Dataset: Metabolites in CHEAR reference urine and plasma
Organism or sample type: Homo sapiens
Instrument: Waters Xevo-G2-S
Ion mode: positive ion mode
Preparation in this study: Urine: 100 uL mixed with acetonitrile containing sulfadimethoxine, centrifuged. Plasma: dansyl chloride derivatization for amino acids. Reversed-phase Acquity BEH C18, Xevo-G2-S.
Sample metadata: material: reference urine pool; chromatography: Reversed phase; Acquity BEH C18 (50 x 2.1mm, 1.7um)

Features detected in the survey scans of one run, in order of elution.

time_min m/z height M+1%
7.23 766.524 9.0e2 -
7.23 105.957 8.6e2 -
7.23 123.051 6.8e2 -
7.23 157.091 6.0e2 -
7.23 815.525 4.8e2 -
7.23 313.145 4.4e2 -
7.25 222.018 1.4e3 -
7.25 722.487 1.1e3 -
7.25 507.302 7.9e2 -
7.25 722.508 6.6e2 -
7.25 102.128 5.7e2 -
7.25 172.954 5.4e2 -
7.25 331.223 5.3e2 -
7.25 254.061 4.4e2 -
7.27 551.328 1.4e3 -
7.27 103.954 1.4e3 -
7.27 257.021 1.1e3 -
7.27 443.357 1.0e3 -
7.27 81.520 9.2e2 -
7.27 649.159 9.2e2 -
7.27 172.111 9.0e2 -
7.29 170.097 1.4e3 -
7.29 157.083 1.3e3 -
7.29 542.203 1.3e3 -
7.29 375.231 6.9e2 -
7.29 142.050 6.9e2 -
7.29 286.031 5.5e2 -
7.29 670.151 5.4e2 -
7.30 266.933 1.2e3 -
7.30 145.980 5.3e2 -
7.30 502.108 5.2e2 -
7.32 358.188 1.3e3 -
7.32 157.087 1.1e3 -
7.32 236.067 8.6e2 -
7.32 399.314 6.7e2 -
7.32 114.069 6.7e2 -
7.32 141.962 5.0e2 -
7.32 356.902 4.7e2 -
7.32 181.989 4.7e2 -
7.32 440.097 4.2e2 -
